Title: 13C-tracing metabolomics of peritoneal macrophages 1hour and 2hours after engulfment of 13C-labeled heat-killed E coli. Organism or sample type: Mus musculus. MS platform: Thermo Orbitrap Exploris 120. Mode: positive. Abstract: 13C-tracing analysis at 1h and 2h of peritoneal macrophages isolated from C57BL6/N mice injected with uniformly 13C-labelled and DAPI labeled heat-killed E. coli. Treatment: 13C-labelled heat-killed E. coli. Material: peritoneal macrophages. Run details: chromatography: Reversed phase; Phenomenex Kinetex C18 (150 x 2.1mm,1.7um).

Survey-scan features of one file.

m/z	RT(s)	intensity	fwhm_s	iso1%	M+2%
284.295	197	2.3e5	2	21	-
854.570	197	1.1e5	16	52	19
493.350	197	6.0e4	5	-	-
876.549	197	4.7e4	6	61	-
216.125	197	4.6e4	3	-	-
202.109	197	9.5e4	3	-	-
165.077	197	6.6e4	2	-	-
668.596	197	5.6e4	10	64	-
147.067	197	4.6e4	3	-	-
87.092	198	4.6e5	2	-	-
99.092	198	1.7e5	2	-	-
513.387	198	6.7e4	2	69	-
386.182	198	5.1e4	7	-	-
610.185	198	1.3e6	12	50	33
67.799	198	6.3e4	11	-	-
687.443	198	6.1e4	18	-	-
310.310	199	1.0e5	2	-	-
110.522	199	6.0e4	3	-	-
491.374	199	5.7e4	2	67	-
471.236	199	2.1e5	3	21	-
670.612	199	7.7e4	26	-	-
449.254	200	5.7e4	3	-	-
515.329	200	5.3e4	2	-	-
142.098	201	1.2e5	2	-	-
101.108	201	9.5e4	6	-	-
142.134	201	8.4e4	2	-	-
110.522	201	7.1e4	1	-	-
119.082	201	6.0e4	4	-	-
90.977	201	8.8e5	4	-	-
112.520	201	5.7e4	4	-	-
72.081	201	7.5e4	7	-	-
127.106	201	7.0e4	8	-	-
123.092	201	5.2e4	6	-	-
158.092	201	4.8e4	2	-	-
410.472	202	1.2e5	6	-	-
543.117	202	8.4e4	6	-	-
108.056	202	5.1e4	14	-	-
158.964	202	7.7e5	33	-	-
670.468	202	3.3e5	3	50	13
175.098	202	1.2e5	4	-	-
493.281	202	7.6e4	3	-	-
515.263	202	2.8e5	3	24	-
519.139	202	1.1e5	6	43	27
675.424	202	8.9e4	3	-	-
202.109	202	6.9e4	2	-	-
541.121	203	2.9e5	6	40	-
540.160	203	2.8e5	6	23	-
488.325	203	5.0e4	4	-	-
167.129	203	5.5e5	1	-	-
165.113	203	5.1e5	3	10	-
155.129	203	3.2e5	5	-	-
194.140	203	3.2e5	2	-	-
179.129	203	3.0e5	2	-	-
169.145	203	2.8e5	2	-	-
192.124	203	2.7e5	7	-	-
152.118	203	2.4e5	4	-	-
180.124	203	2.2e5	3	-	-
206.140	203	2.1e5	2	-	-
181.145	203	2.1e5	3	-	-
208.156	203	1.9e5	2	-	-
154.134	203	1.7e5	2	-	-
204.124	203	1.5e5	8	-	-
196.156	203	1.4e5	7	-	-
193.145	203	1.3e5	1	-	-
82.053	203	1.3e5	37	-	-
166.134	203	1.2e5	5	-	-
235.167	203	1.0e5	4	-	-
220.156	203	9.7e4	7	-	-
231.135	203	9.6e4	4	-	-
164.118	203	9.6e4	6	-	-
222.171	203	9.2e4	4	-	-
221.151	203	8.6e4	4	-	-
195.160	203	8.3e4	4	-	-
181.108	203	8.1e4	6	-	-
168.113	203	7.8e4	1	-	-
249.182	203	7.6e4	1	-	-
247.167	203	7.3e4	14	-	-
210.171	203	6.9e4	4	-	-
182.140	203	6.7e4	21	-	-
183.124	203	6.5e4	5	-	-
557.095	203	6.0e4	5	44	-
114.074	203	5.7e4	23	-	-
147.066	203	5.1e4	6	-	-
177.077	203	5.1e4	14	-	-
209.103	203	4.8e4	18	-	-
238.907	203	4.7e4	33	-	-
88.112	203	6.9e5	63	-	-
114.128	203	8.9e4	89	-	-
457.350	204	7.9e4	3	-	-
559.289	204	1.9e5	3	24	-
532.351	204	7.5e4	2	-	-
169.108	204	1.4e5	1	-	-
103.087	204	9.9e4	5	-	-
86.079	204	9.2e4	2	-	-
126.103	205	9.7e5	5	-	-
151.098	205	5.5e5	7	7	-
101.071	205	5.5e5	3	-	-
111.092	205	5.2e5	5	7	-
125.107	205	1.3e5	3	-	-
191.129	205	1.0e5	11	-	-
780.555	205	9.5e4	24	60	-
154.097	205	8.6e4	5	-	-
139.098	205	8.5e4	7	-	-
193.108	205	4.9e4	10	-	-
99.056	205	1.2e6	1	-	-
97.076	205	6.7e5	4	-	-
123.079	205	3.5e5	2	-	-
101.035	205	3.3e5	2	-	-
140.082	205	3.1e5	2	-	-
99.092	205	2.1e5	3	-	-
179.093	205	1.9e5	3	-	-
95.061	205	1.8e5	1	-	-
98.072	205	1.4e5	2	-	-
138.066	205	1.1e5	11	-	-
74.060	205	1.1e5	5	-	-
120.056	205	1.0e5	11	-	-
76.039	205	8.5e4	4	-	-
96.068	205	7.6e4	3	-	-
218.140	205	6.0e4	3	-	-
110.071	205	8.3e5	3	4	-
153.114	205	8.1e5	5	-	-
128.118	205	7.7e5	5	6	-
87.092	205	6.5e5	2	-	-
115.050	205	1.6e5	2	-	-
160.074	205	8.4e4	3	-	-
112.520	205	5.0e4	5	-	-
100.063	205	4.8e4	8	-	-
70.065	205	1.0e5	2	-	-
603.315	205	9.4e4	2	-	-
130.098	205	4.8e4	15	-	-
501.376	206	4.7e4	3	-	-
122.071	206	3.9e5	3	-	-
138.103	206	3.0e5	5	-	-
161.082	206	2.8e5	3	-	-
136.087	206	2.7e5	3	-	-
177.113	206	2.3e5	8	-	-
202.109	206	1.7e5	2	-	-
175.098	206	1.6e5	3	-	-
109.076	206	1.3e5	11	-	-
507.366	206	1.3e5	4	-	-
233.151	206	1.2e5	5	-	-
115.087	206	9.8e4	5	-	-
188.093	206	9.5e4	3	-	-
148.087	206	9.2e4	3	-	-
200.093	206	8.8e4	3	-	-
189.113	206	8.3e4	2	-	-
219.135	206	8.3e4	8	-	-
152.082	206	7.6e4	3	-	-
170.092	206	7.5e4	13	-	-
229.120	206	7.2e4	4	-	-
110.522	206	6.9e4	6	-	-
183.160	206	6.7e4	10	-	-
176.106	206	6.1e4	8	-	-
173.082	206	5.7e4	4	-	-
230.140	206	5.5e4	8	-	-
168.150	206	5.3e4	9	-	-
206.104	206	5.2e4	5	-	-
243.136	206	4.8e4	1	-	-
135.079	206	4.7e4	10	-	-
156.113	206	4.6e4	12	-	-
647.342	207	8.0e4	3	-	-
90.977	207	9.6e5	4	-	-
777.233	208	1.3e5	3	63	32
781.188	208	4.7e4	3	73	56
776.233	208	1.4e5	4	-	-
508.369	208	5.5e4	4	-	-
566.889	208	5.7e4	16	-	-
648.630	209	5.7e4	18	-	-
731.492	209	5.3e4	14	58	-
99.055	209	1.1e6	2	-	-
113.071	209	1.0e6	7	-	-
126.103	209	8.8e5	2	-	-
128.118	209	8.5e5	2	-	-
97.076	209	7.8e5	2	-	-
87.092	209	7.1e5	2	-	-
112.087	209	6.9e5	2	3	-
101.071	209	6.1e5	2	-	-
111.092	209	5.2e5	5	6	4
123.079	209	4.2e5	2	-	-
122.071	209	3.7e5	2	-	-
140.082	209	3.3e5	2	-	-
101.035	209	3.0e5	3	-	-
138.103	209	2.9e5	2	-	-
136.087	209	2.8e5	2	-	-
140.118	209	2.7e5	1	-	-
149.082	209	2.5e5	9	-	-
99.092	209	2.4e5	2	-	-
113.108	209	2.3e5	2	-	-
95.061	209	1.6e5	2	-	-
114.103	209	1.5e5	4	-	-
150.103	209	1.5e5	6	-	-
115.050	209	1.2e5	3	-	-
98.072	209	1.2e5	2	-	-
137.082	209	9.7e4	2	-	-
142.134	209	9.3e4	2	-	-
166.097	209	7.2e4	3	-	-
121.064	209	6.8e4	2	-	-
165.077	209	6.7e4	2	-	-
127.087	209	6.2e4	3	-	-
96.056	209	5.4e4	3	-	-
